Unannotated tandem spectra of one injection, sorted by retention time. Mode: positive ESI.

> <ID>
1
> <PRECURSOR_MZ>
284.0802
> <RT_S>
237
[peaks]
	56.9668 / 11
	71.9538 / 7
	81.9975 / 18
	83.9780 / 7
	131.0251 / 11
	136.0644 / 30
	137.0481 / 11
	156.0150 / 100
	168.0124 / 11
	170.0331 / 15
	174.0293 / 15
	177.9969 / 11
	184.0150 / 18
	186.0279 / 18
	197.0392 / 37
	199.0664 / 11
	200.0094 / 15
	213.0426 / 11
	215.0576 / 15
	225.0408 / 11
	229.0387 / 15
	243.0546 / 94

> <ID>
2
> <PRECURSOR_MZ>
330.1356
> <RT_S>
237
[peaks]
	56.9647 / 3
	98.9782 / 100
	100.1139 / 3
	120.0833 / 8
	127.0089 / 8
	132.0809 / 3
	141.1102 / 3
	145.0217 / 3
	156.0220 / 5
	159.0028 / 5
	160.9902 / 3
	161.1079 / 3
	174.0293 / 3
	183.0041 / 46
	184.0112 / 5
	188.0634 / 10
	198.9832 / 5
	211.0310 / 8
	226.9633 / 5
	228.0763 / 5
	243.0458 / 5
	271.0539 / 5

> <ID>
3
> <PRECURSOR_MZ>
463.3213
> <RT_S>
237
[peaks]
	85.0296 / 7
	173.0888 / 6
	232.1631 / 100

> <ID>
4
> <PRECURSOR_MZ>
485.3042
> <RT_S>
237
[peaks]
	85.0322 / 5
	120.0849 / 4
	173.0869 / 5
	195.0675 / 27
	232.1631 / 100
	254.1465 / 14

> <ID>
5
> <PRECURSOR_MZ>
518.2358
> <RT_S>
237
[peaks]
	56.9657 / 5
	120.0849 / 5
	130.0697 / 5
	159.0719 / 10
	188.0595 / 5
	195.0734 / 15
	205.0896 / 5
	214.9669 / 5
	250.2030 / 5
	252.1140 / 5
	254.1442 / 15
	268.2730 / 5
	286.9920 / 10
	307.1249 / 5
	317.1181 / 5
	327.0349 / 5
	329.0635 / 5
	335.1410 / 10
	353.1494 / 100
	371.1660 / 10
	401.4506 / 5
	408.1092 / 5

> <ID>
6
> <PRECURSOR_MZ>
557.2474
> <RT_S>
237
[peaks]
	86.9767 / 3
	98.9740 / 3
	166.0942 / 3
	188.0614 / 3
	191.7761 / 3
	207.2103 / 3
	213.1288 / 3
	257.0426 / 3
	286.9920 / 3
	300.0337 / 3
	328.6634 / 3
	331.1317 / 3
	348.0890 / 3
	353.1441 / 10
	375.1431 / 16
	391.0941 / 3
	392.1703 / 100
	393.1339 / 3
	410.1588 / 3
	436.9410 / 6
	437.1555 / 3
	497.1113 / 16

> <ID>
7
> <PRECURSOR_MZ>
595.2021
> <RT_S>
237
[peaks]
	79.0441 / 6
	188.0826 / 12
	210.0624 / 6
	221.8686 / 6
	227.0798 / 6
	263.0641 / 6
	306.1577 / 6
	362.0442 / 6
	364.0417 / 6
	369.7540 / 6
	375.1295 / 12
	390.9607 / 6
	391.1190 / 12
	392.1620 / 12
	430.1288 / 100
	430.2659 / 6
	441.8872 / 6
	448.2885 / 12
	475.0702 / 12
	497.1082 / 6
	512.6568 / 19
	513.1628 / 12

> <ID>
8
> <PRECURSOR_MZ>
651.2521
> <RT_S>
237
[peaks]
	124.9395 / 5
	128.9502 / 5
	243.0502 / 5
	273.2657 / 5
	402.1154 / 5
	419.2309 / 5
	420.2213 / 9
	430.1434 / 14
	447.1555 / 100
	466.1223 / 9
	467.1454 / 9
	477.2966 / 4
	480.0208 / 5
	483.9670 / 4
	486.0964 / 5
	487.7711 / 4
	489.2651 / 4
	512.6631 / 5
	591.1277 / 14
	595.1974 / 9
	621.6453 / 5
	645.2830 / 5

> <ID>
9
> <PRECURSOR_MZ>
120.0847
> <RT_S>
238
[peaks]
	42.0338 / 2
	51.0229 / 5
	53.0412 / 9
	65.0401 / 5
	77.0404 / 100
	91.0564 / 36
	93.0723 / 4
	102.0468 / 4
	103.0573 / 86
	105.0485 / 6
	118.0667 / 4
	120.0849 / 10

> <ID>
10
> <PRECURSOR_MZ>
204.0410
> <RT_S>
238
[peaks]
	53.0422 / 7
	56.9668 / 53
	58.9795 / 7
	60.0823 / 7
	65.9648 / 16
	67.9809 / 100
	71.9526 / 10
	77.0428 / 26
	81.9987 / 17
	84.0450 / 10
	96.0445 / 22
	102.9717 / 32
	105.0456 / 7
	109.0338 / 7
	112.9811 / 7
	126.0605 / 10
	130.0697 / 10
	133.0534 / 12
	138.0585 / 17
	158.0297 / 10
	186.0280 / 10
	190.0227 / 49

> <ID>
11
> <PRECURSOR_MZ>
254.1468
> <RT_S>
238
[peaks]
	50.0448 / 7
	58.0700 / 7
	67.9832 / 14
	73.0331 / 14
	89.0373 / 100
	93.0642 / 7
	93.9924 / 7
	96.0019 / 7
	98.9782 / 7
	100.1168 / 14
	103.0530 / 20
	107.0515 / 7
	112.0078 / 7
	118.8790 / 7
	120.0849 / 92
	122.0270 / 7
	125.0212 / 14
	125.9201 / 7
	134.9536 / 7
	144.0840 / 7
	159.0170 / 14
	186.0280 / 20

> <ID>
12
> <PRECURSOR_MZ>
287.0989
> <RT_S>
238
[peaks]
	56.9668 / 14
	67.9820 / 33
	82.9995 / 43
	98.9782 / 14
	111.0061 / 29
	120.0880 / 14
	132.0842 / 56
	147.0172 / 33
	148.0242 / 14
	154.9374 / 66
	172.9502 / 18
	176.0393 / 14
	177.0457 / 23
	186.0337 / 18
	187.0318 / 23
	196.9525 / 30
	198.9634 / 49
	204.0404 / 36
	205.0393 / 39
	214.9608 / 53
	226.0814 / 100
	242.0784 / 14

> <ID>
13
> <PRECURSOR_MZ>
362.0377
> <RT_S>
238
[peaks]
	82.9982 / 6
	120.0880 / 3
	154.9356 / 12
	172.9557 / 9
	186.0260 / 6
	196.9525 / 6
	204.0364 / 6
	213.9770 / 6
	214.9629 / 100
	218.1021 / 6
	223.9669 / 6
	242.9473 / 12
	243.0524 / 6
	260.9690 / 19
	269.9722 / 44
	270.9799 / 80
	275.0203 / 6
	287.9904 / 9
	289.0193 / 6
	303.0208 / 6
	344.0368 / 6
	362.0335 / 43

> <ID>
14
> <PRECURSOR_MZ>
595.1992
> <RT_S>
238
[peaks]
	137.0432 / 7
	139.1654 / 7
	142.9408 / 7
	147.0529 / 7
	156.9873 / 7
	157.9378 / 7
	188.0383 / 7
	205.1118 / 7
	210.0604 / 14
	214.9588 / 29
	217.0304 / 7
	220.0282 / 7
	224.0426 / 7
	233.2865 / 7
	364.0365 / 14
	391.0997 / 14
	430.1115 / 100
	494.0017 / 14
	512.6600 / 14
	513.1566 / 14
	535.0462 / 14
	595.1975 / 78

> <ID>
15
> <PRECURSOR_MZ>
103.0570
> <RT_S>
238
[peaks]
	41.0385 / 2
	42.0348 / 2
	42.9426 / 2
	43.9551 / 2
	50.0180 / 4
	51.0239 / 24
	53.0412 / 10
	58.9784 / 4
	60.9580 / 2
	75.0270 / 2
	77.0404 / 100
	81.0369 / 2
	103.0602 / 18

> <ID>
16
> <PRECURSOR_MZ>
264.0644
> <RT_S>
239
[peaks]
	56.9658 / 30
	65.9682 / 4
	67.9832 / 100
	72.9635 / 9
	81.9987 / 20
	83.9780 / 4
	98.9782 / 43
	118.0683 / 8
	145.0014 / 6
	146.0644 / 6
	147.0172 / 50
	158.0315 / 8
	160.0484 / 21
	160.9992 / 5
	172.0089 / 4
	174.0312 / 8
	176.0448 / 50
	178.0626 / 5
	186.0299 / 41
	190.0227 / 32
	204.0404 / 73
	222.0487 / 5

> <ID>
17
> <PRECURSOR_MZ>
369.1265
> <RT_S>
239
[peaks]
	56.9647 / 5
	67.9820 / 10
	120.0849 / 2
	147.0154 / 19
	160.0519 / 5
	160.9992 / 2
	174.0256 / 2
	176.0411 / 14
	186.0260 / 9
	190.0285 / 2
	198.9654 / 3
	204.0384 / 100
	214.9629 / 10
	222.0529 / 6
	236.9412 / 6
	286.9825 / 5
	369.1219 / 10

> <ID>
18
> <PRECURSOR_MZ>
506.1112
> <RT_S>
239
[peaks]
	56.9658 / 32
	67.9832 / 11
	71.9359 / 11
	83.9201 / 11
	147.0223 / 11
	149.0674 / 11
	166.0943 / 11
	176.0523 / 22
	186.0280 / 11
	190.0305 / 11
	198.0703 / 11
	204.0424 / 81
	210.2417 / 11
	211.7666 / 11
	212.1718 / 11
	214.1724 / 11
	214.9711 / 11
	340.3401 / 22
	341.0249 / 43
	359.0288 / 22
	362.0389 / 22
	446.0834 / 100

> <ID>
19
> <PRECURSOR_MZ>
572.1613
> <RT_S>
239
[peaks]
	181.7837 / 2
	191.8734 / 2
	198.1198 / 2
	211.2598 / 2
	230.9036 / 2
	233.0784 / 2
	257.9785 / 2
	270.9152 / 2
	286.0286 / 2
	292.1384 / 2
	304.2133 / 2
	311.7429 / 2
	313.0967 / 2
	319.8242 / 2
	327.3171 / 2
	332.1402 / 2
	333.2578 / 2
	442.4813 / 3
	452.1053 / 3
	481.1115 / 3
	506.1292 / 3
	572.1683 / 100

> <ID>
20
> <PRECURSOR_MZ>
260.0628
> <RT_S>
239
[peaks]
	98.9783 / 100

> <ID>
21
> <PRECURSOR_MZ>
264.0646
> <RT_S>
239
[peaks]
	56.9658 / 31
	65.9706 / 3
	67.9809 / 100
	71.9551 / 3
	72.9623 / 7
	81.9989 / 14
	83.9768 / 10
	98.9783 / 49
	133.0017 / 3
	145.0016 / 3
	147.0156 / 46
	158.0334 / 8
	160.0486 / 17
	160.9922 / 7
	172.0128 / 4
	174.0314 / 21
	176.0414 / 48
	178.0609 / 7
	186.0282 / 67
	190.0249 / 38
	204.0447 / 60
	222.0531 / 4

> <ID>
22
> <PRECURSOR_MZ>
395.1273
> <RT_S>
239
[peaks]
	56.9690 / 11
	67.9867 / 11
	98.9755 / 11
	102.9690 / 11
	113.9903 / 21
	142.0200 / 16
	147.0190 / 11
	158.0140 / 49
	170.0187 / 16
	186.0090 / 100
	190.0249 / 21
	204.0387 / 68
	222.0531 / 11
	248.0407 / 11
	261.0556 / 11
	279.0697 / 30
	289.0913 / 11
	305.0452 / 11
	307.1155 / 11
	334.3880 / 11
	351.0956 / 47
	354.1595 / 21

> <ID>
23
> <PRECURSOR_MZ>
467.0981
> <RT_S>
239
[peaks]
	83.0880 / 2
	160.0486 / 2
	166.0637 / 2
	186.0167 / 2
	188.0791 / 2
	223.1414 / 2
	224.1397 / 2
	227.0336 / 2
	234.1935 / 2
	239.7839 / 2
	240.7925 / 2
	243.8795 / 2
	302.0165 / 4
	320.0308 / 11
	329.0309 / 4
	355.0487 / 4
	366.0320 / 4
	375.0375 / 8
	376.0316 / 16
	378.3105 / 4
	409.1610 / 4
	467.0945 / 100

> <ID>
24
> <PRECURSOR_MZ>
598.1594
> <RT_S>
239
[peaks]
	188.0617 / 10
	195.9953 / 10
	204.1712 / 10
	212.2642 / 10
	217.8492 / 10
	224.8177 / 10
	227.0823 / 10
	231.1495 / 20
	240.0255 / 10
	267.7971 / 20
	320.0157 / 20
	389.0434 / 49
	433.0754 / 39
	467.1035 / 30
	482.1083 / 20
	508.1015 / 20
	526.1349 / 20
	538.0157 / 20
	538.1428 / 39
	554.1270 / 81
	580.1639 / 20
	598.1643 / 100

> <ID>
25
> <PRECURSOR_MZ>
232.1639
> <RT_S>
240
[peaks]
	60.0823 / 3
	85.0310 / 100

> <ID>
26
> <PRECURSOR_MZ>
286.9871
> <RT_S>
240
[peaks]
	60.0823 / 2
	85.0310 / 100
	154.9358 / 2
	214.9611 / 4
	226.0838 / 2

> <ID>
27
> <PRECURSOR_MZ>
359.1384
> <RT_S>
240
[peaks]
	86.0970 / 22
	98.9783 / 69
	130.0555 / 15
	147.0804 / 22
	154.9341 / 15
	157.0773 / 15
	170.0187 / 22
	184.0858 / 15
	194.0328 / 15
	196.9507 / 15
	198.9676 / 15
	204.8666 / 15
	214.9590 / 37
	222.0846 / 15
	223.0196 / 15
	229.0582 / 15
	240.9932 / 37
	256.9731 / 86
	257.9721 / 71
	286.1526 / 22
	342.1084 / 22
	359.1332 / 100

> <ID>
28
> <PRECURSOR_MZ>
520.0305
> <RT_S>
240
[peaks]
	72.0827 / 9
	121.0263 / 9
	133.0957 / 9
	166.0890 / 9
	177.9034 / 4
	190.8297 / 4
	200.0514 / 4
	202.1340 / 4
	254.1625 / 9
	264.0706 / 9
	312.9280 / 9
	355.0249 / 9
	355.1440 / 13
	362.0420 / 100
	373.2434 / 13
	380.0401 / 9
	400.0023 / 9
	418.0008 / 9
	460.0292 / 9
	462.0449 / 9
	468.8973 / 9
	520.0247 / 29

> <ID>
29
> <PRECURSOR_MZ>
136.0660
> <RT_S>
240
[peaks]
	44.0521 / 3
	51.9872 / 3
	53.9519 / 3
	55.0277 / 3
	55.9342 / 3
	56.0773 / 3
	56.9118 / 3
	59.9822 / 3
	61.9518 / 3
	62.9569 / 3
	65.0164 / 6
	66.0162 / 3
	67.0307 / 6
	67.9879 / 3
	82.0421 / 3
	91.0525 / 3
	92.0300 / 9
	94.0443 / 6
	109.0163 / 6
	118.0761 / 3
	119.0386 / 100
	136.0629 / 30

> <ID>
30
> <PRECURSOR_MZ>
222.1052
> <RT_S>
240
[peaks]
	54.9860 / 4
	84.0464 / 5
	98.9783 / 100
	138.0554 / 3
	144.0707 / 2

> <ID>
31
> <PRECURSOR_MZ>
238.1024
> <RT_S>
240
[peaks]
	59.0498 / 12
	67.0249 / 6
	73.0296 / 6
	83.0816 / 6
	86.1022 / 6
	87.0450 / 6
	91.0632 / 6
	95.0556 / 6
	96.0461 / 6
	98.9783 / 100
	105.0371 / 6
	108.0441 / 12
	126.0590 / 18
	147.0685 / 18
	150.0575 / 12
	175.0712 / 12
	177.0665 / 18
	178.0759 / 18
	185.0519 / 12
	192.0937 / 18
	193.0669 / 12
	220.0931 / 18

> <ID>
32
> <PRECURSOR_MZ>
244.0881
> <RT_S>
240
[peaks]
	43.0182 / 8
	43.9570 / 8
	78.9493 / 16
	82.9983 / 24
	85.0012 / 8
	86.9781 / 8
	95.0254 / 8
	97.0541 / 8
	101.0147 / 32
	101.9689 / 8
	106.0333 / 8
	107.0516 / 8
	108.0514 / 8
	111.0047 / 24
	112.0541 / 100
	112.9245 / 8
	124.0271 / 16
	126.0448 / 8
	130.0603 / 8
	143.0351 / 16
	156.0170 / 16
	244.0880 / 40

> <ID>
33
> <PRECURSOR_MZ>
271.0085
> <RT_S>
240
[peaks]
	54.9881 / 5
	56.9658 / 16
	67.9844 / 5
	83.9781 / 5
	97.9937 / 41
	98.9783 / 100
	100.9935 / 13
	110.9766 / 5
	113.9889 / 5
	124.0474 / 8
	126.0259 / 43
	128.9887 / 13
	134.0654 / 8
	138.9601 / 5
	152.0750 / 8
	153.0280 / 18
	167.9962 / 8
	170.0169 / 61
	176.1085 / 8
	198.9815 / 8
	219.0894 / 8
	230.0803 / 8

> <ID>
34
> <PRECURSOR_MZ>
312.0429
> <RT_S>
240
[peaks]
	57.0061 / 9
	82.0014 / 9
	82.9830 / 9
	90.0962 / 9
	97.9909 / 18
	98.9797 / 18
	123.0555 / 9
	124.0412 / 18
	126.0259 / 18
	141.1371 / 9
	150.0592 / 9
	152.0421 / 9
	153.0349 / 18
	158.0193 / 9
	168.0035 / 37
	170.0535 / 94
	186.0129 / 18
	188.0636 / 18
	189.0614 / 18
	198.9815 / 100
	230.0867 / 18
	252.9988 / 18

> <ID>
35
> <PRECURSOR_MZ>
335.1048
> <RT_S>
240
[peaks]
	56.9648 / 3
	67.9810 / 6
	81.9950 / 3
	97.9951 / 20
	113.9904 / 3
	126.0259 / 25
	147.0173 / 5
	160.0486 / 4
	170.0169 / 100
	174.0277 / 2
	176.0451 / 6
	186.0340 / 3
	188.0270 / 8
	190.0249 / 2
	204.0407 / 30
	205.8131 / 2
	335.1080 / 3

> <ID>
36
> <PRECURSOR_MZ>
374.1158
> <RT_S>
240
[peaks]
	63.9072 / 4
	67.9821 / 4
	81.9963 / 4
	97.9993 / 9
	98.9769 / 4
	100.1169 / 4
	126.0228 / 22
	147.0224 / 9
	170.0187 / 100
	174.0370 / 9
	182.9854 / 9
	186.0301 / 9
	188.0309 / 9
	204.0427 / 9
	210.9803 / 9
	225.0411 / 9
	243.0506 / 38
	244.0244 / 9
	261.0670 / 13
	285.0790 / 9
	314.0702 / 9
	329.0997 / 18

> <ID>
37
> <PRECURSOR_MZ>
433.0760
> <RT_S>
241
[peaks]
	49.0645 / 25
	49.9893 / 25
	71.0851 / 25
	98.9923 / 25
	165.1468 / 25
	170.0187 / 50
	188.0810 / 25
	200.9808 / 50
	232.1078 / 25
	243.0484 / 50
	244.0266 / 25
	245.1035 / 25
	259.9827 / 25
	261.0693 / 25
	263.0326 / 25
	286.0480 / 50
	300.9453 / 50
	320.0233 / 100
	342.0538 / 50
	374.0339 / 100
	392.0429 / 75
	415.0695 / 100

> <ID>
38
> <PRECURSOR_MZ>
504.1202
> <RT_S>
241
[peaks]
	41.9902 / 3
	183.0082 / 3
	195.2327 / 3
	196.2453 / 3
	270.9710 / 3
	280.9841 / 3
	284.1615 / 3
	293.7672 / 3
	295.9875 / 3
	296.3648 / 3
	311.6912 / 3
	315.7436 / 3
	326.0322 / 3
	327.9611 / 3
	339.0376 / 3
	362.0340 / 7
	413.0391 / 7
	444.0412 / 10
	445.0724 / 10
	463.1331 / 10
	486.1096 / 7
	504.1241 / 100

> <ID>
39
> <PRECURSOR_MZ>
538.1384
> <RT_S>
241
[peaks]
	73.0872 / 4
	80.0596 / 4
	147.0668 / 9
	184.0763 / 4
	210.0607 / 4
	222.0950 / 4
	223.0658 / 4
	281.0665 / 13
	282.0640 / 4
	283.0681 / 13
	307.0786 / 4
	315.0073 / 4
	328.9825 / 4
	338.9911 / 9
	352.8357 / 4
	373.1240 / 9
	417.0561 / 17
	418.1330 / 9
	447.0878 / 9
	504.1526 / 17
	505.1344 / 9
	538.1429 / 100

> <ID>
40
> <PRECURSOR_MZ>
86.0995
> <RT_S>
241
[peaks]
	40.0453 / 4
	41.0385 / 100
	42.0366 / 4
	43.0550 / 64
	44.0511 / 69
	44.9700 / 4
	48.0461 / 4
	48.9927 / 4
	49.8979 / 4
	53.0003 / 4
	54.0098 / 4
	56.0573 / 4
	57.0815 / 4
	59.0282 / 4
	64.9824 / 4
	69.0547 / 4
	70.0686 / 9
	71.0732 / 4
	72.8807 / 4
	77.9076 / 4
	79.0080 / 4

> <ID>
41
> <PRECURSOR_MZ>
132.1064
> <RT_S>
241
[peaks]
	41.0394 / 33
	43.0560 / 54
	44.0511 / 100
	69.0710 / 2
	86.0996 / 25

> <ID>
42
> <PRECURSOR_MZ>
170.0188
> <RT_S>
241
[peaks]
	41.0412 / 9
	43.0550 / 13
	44.0493 / 17
	52.9768 / 4
	54.9881 / 9
	56.0531 / 4
	56.9648 / 75
	65.9660 / 4
	68.0493 / 9
	69.0722 / 9
	70.0674 / 13
	81.9976 / 13
	82.9817 / 9
	83.9768 / 9
	86.0996 / 91
	92.0543 / 9
	93.0629 / 9
	96.0474 / 9
	97.9937 / 100
	115.0582 / 22
	125.0198 / 9
	142.0703 / 9

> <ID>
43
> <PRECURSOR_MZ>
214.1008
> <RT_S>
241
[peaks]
	41.0412 / 13
	68.0517 / 26
	69.0570 / 13
	70.0639 / 13
	71.9587 / 13
	81.9581 / 13
	82.9983 / 100
	83.9910 / 13
	86.0983 / 53
	95.0008 / 26
	97.0680 / 26
	97.9923 / 26
	98.9769 / 13
	100.9921 / 26
	110.0473 / 26
	111.0107 / 66
	113.0097 / 26
	124.1007 / 26
	126.0417 / 26
	135.0697 / 26
	154.0415 / 26
	168.0928 / 79

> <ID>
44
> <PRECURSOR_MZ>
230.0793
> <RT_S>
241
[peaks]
	54.9881 / 3
	56.9658 / 14
	71.9527 / 3
	81.0042 / 2
	82.9804 / 2
	83.9768 / 2
	97.9937 / 3
	98.9783 / 100
	100.9921 / 3
	108.0120 / 4
	122.0303 / 2
	124.0474 / 4
	126.0228 / 2
	140.0423 / 4
	153.0280 / 11
	170.0572 / 3

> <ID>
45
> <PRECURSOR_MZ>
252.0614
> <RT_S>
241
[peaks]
	56.9658 / 100
	71.9527 / 7
	72.9636 / 7
	82.0014 / 5
	83.9781 / 11
	84.9623 / 8
	97.9937 / 29
	98.9783 / 10
	108.0149 / 18
	113.9919 / 5
	122.0287 / 10
	124.0474 / 54
	125.0308 / 5
	126.0243 / 28
	128.9887 / 15
	138.0966 / 5
	140.0440 / 48
	142.0603 / 14
	152.0438 / 16
	155.1248 / 8
	170.0517 / 57
	188.0656 / 15

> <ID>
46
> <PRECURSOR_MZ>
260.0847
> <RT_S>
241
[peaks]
	56.9690 / 3
	98.9783 / 100
	170.0554 / 4

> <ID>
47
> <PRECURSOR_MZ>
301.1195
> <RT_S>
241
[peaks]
	56.9669 / 23
	72.9612 / 4
	81.9950 / 6
	84.9623 / 4
	86.0983 / 25
	97.9937 / 22
	98.9783 / 5
	108.0149 / 3
	110.9781 / 3
	124.0459 / 20
	126.0259 / 38
	140.0407 / 12
	142.0569 / 5
	152.0438 / 5
	153.0280 / 26
	170.0187 / 100
	171.0410 / 5
	179.0638 / 3
	188.0656 / 8
	214.0822 / 5
	283.1437 / 4
	284.1307 / 5

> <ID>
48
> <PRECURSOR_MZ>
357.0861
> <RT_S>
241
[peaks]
	74.0758 / 33
	86.1035 / 33
	87.1014 / 33
	98.9783 / 100
	151.9676 / 33
	170.0041 / 33
	170.9399 / 33
	171.9372 / 33
	177.0198 / 33
	192.0022 / 33
	193.0005 / 33
	196.9468 / 33
	198.0133 / 33
	199.0053 / 33
	214.9673 / 67
	226.0225 / 67
	238.0049 / 67
	244.0375 / 67
	256.0301 / 100
	266.0338 / 67
	270.0557 / 67
	321.0876 / 67

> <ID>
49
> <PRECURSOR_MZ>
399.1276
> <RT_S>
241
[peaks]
	70.0686 / 4
	85.1049 / 4
	86.1009 / 9
	97.0320 / 9
	112.9230 / 4
	130.0603 / 4
	136.0662 / 13
	170.0261 / 9
	184.9487 / 9
	226.9743 / 9
	250.1056 / 13
	256.9709 / 9
	268.0341 / 13
	286.0361 / 60
	313.1469 / 13
	321.0146 / 9
	339.0687 / 9
	340.0476 / 24
	357.1226 / 9
	358.0607 / 25
	381.0847 / 9
	399.1259 / 100

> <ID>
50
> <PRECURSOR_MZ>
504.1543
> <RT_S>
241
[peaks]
	184.9487 / 40
	208.0368 / 40
	219.1788 / 20
	225.9781 / 20
	256.0975 / 20
	260.9648 / 20
	280.9864 / 20
	286.0338 / 60
	286.7901 / 20
	287.1353 / 20
	290.0336 / 20
	304.6674 / 20
	314.0204 / 20
	370.0870 / 40
	373.0887 / 40
	391.1113 / 60
	399.1203 / 100
	402.1385 / 40
	403.1368 / 40
	413.1334 / 40
	445.1287 / 40
	486.1406 / 60

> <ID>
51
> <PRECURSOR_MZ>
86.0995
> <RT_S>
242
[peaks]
	41.0403 / 100
	42.0348 / 3
	43.0569 / 47
	44.0511 / 57
	56.0520 / 3

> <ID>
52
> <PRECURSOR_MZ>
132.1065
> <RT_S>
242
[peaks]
	41.0403 / 26
	43.0559 / 57
	44.0511 / 100
	86.0995 / 23

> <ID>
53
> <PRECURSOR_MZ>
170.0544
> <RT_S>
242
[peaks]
	41.0394 / 5
	43.0550 / 11
	44.0502 / 27
	55.0558 / 2
	56.9658 / 16
	57.0708 / 2
	67.0571 / 2
	67.9844 / 2
	69.0756 / 2
	70.0661 / 5
	71.9526 / 2
	81.9619 / 2
	83.0623 / 3
	84.9623 / 2
	86.0995 / 100
	93.0588 / 3
	96.0680 / 3
	97.0748 / 2
	97.9950 / 6
	107.0617 / 2
	115.0566 / 3
	124.0943 / 4

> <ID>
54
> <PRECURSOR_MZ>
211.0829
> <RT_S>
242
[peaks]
	54.9839 / 5
	56.9647 / 100
	65.9659 / 3
	72.9611 / 3
	81.0028 / 5
	81.9950 / 8
	82.9829 / 3
	83.9767 / 11
	84.9610 / 5
	96.9986 / 5
	97.9936 / 45
	100.9905 / 5
	105.9985 / 3
	108.0148 / 22
	111.0180 / 3
	112.9244 / 5
	113.9887 / 3
	122.0301 / 11
	124.0473 / 9
	126.0258 / 8
	140.0405 / 7
	170.0534 / 5

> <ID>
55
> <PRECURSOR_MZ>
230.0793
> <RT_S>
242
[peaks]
	54.9849 / 3
	56.9658 / 17
	71.9538 / 3
	98.9782 / 100
	108.0148 / 5
	122.0301 / 6
	124.0457 / 5
	140.0405 / 2
	153.0244 / 6
	170.0589 / 5

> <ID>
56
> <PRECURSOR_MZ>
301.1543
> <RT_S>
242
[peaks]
	56.9668 / 21
	72.9611 / 8
	86.0995 / 21
	97.9922 / 7
	98.9768 / 6
	108.0163 / 4
	122.0286 / 2
	124.0473 / 16
	126.0242 / 8
	132.1036 / 2
	140.0405 / 16
	142.0584 / 7
	152.0437 / 8
	153.0261 / 30
	170.0552 / 100
	171.0390 / 3
	179.0580 / 3
	188.0673 / 9
	256.0208 / 2
	283.1434 / 3
	284.1304 / 3
	301.1547 / 8

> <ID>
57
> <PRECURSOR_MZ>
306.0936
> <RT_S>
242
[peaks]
	174.0443 / 100

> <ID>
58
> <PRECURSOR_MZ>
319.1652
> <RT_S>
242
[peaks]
	86.0995 / 3
	142.0216 / 3
	170.0534 / 6
	174.0480 / 100
	187.0453 / 2
	188.0249 / 2
	204.9951 / 2
	217.0491 / 2
	221.0301 / 2
	283.1411 / 2
	301.1620 / 2

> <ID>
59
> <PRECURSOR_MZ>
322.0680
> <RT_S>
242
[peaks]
	56.9668 / 8
	86.0995 / 68
	126.9599 / 8
	132.1068 / 20
	133.1086 / 4
	144.0098 / 4
	145.0438 / 4
	147.0121 / 8
	152.0420 / 8
	153.0313 / 4
	154.0256 / 4
	168.0015 / 4
	169.0140 / 4
	170.0552 / 41
	171.0224 / 4
	179.0617 / 12
	190.0189 / 100
	204.0445 / 16
	210.0177 / 8
	228.0276 / 8
	256.0320 / 12
	301.1523 / 16

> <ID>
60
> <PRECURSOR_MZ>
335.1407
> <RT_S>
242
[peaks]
	56.9637 / 5
	67.9820 / 16
	72.9635 / 2
	97.9922 / 2
	147.0172 / 19
	158.0298 / 2
	160.0466 / 5
	160.9957 / 4
	170.0204 / 6
	174.0294 / 4
	176.0393 / 21
	186.0280 / 18
	190.0209 / 4
	204.0405 / 100
	205.0173 / 2
	222.0467 / 5
	290.1147 / 2
	317.1283 / 3
	335.1386 / 6

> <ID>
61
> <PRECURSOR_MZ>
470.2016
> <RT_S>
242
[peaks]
	147.0206 / 1
	152.0593 / 1
	174.0294 / 1
	176.0449 / 1
	186.0184 / 1
	190.0189 / 1
	204.0365 / 3
	222.0571 / 1
	339.1227 / 1
	348.0945 / 1
	357.1143 / 4
	411.1302 / 1
	413.6559 / 1
	429.1387 / 1
	452.1533 / 1
	470.2003 / 100

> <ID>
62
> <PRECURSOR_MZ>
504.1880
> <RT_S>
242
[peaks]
	92.9774 / 1
	105.0673 / 1
	114.8426 / 1
	162.1371 / 1
	179.0072 / 1
	228.0340 / 1
	237.8248 / 1
	256.1288 / 1
	280.8566 / 1
	310.1941 / 1
	339.1046 / 2
	357.1302 / 2
	384.1439 / 2
	391.1054 / 2
	403.1252 / 2
	412.1281 / 2
	413.1330 / 2
	445.1223 / 3
	470.2033 / 33
	470.7155 / 2
	488.2215 / 2
	504.1805 / 100

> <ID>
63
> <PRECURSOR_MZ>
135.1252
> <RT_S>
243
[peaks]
	40.0310 / 4
	42.0484 / 4
	43.0522 / 18
	44.0511 / 54
	45.0567 / 24
	46.0755 / 100
	72.0909 / 2
	89.1196 / 37

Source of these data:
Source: Homo sapiens
Instrument: ABI Sciex 6600 TripleTOF
Strain: MCF-7
Genotype: YEATS8 knockdown
Material: breast cancer cells
This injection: chromatography: Reversed phase; ACQUITY UPLC BEH Amide (100 x 2.1mm,1.7um); sample source: MCF-7 cell
Study: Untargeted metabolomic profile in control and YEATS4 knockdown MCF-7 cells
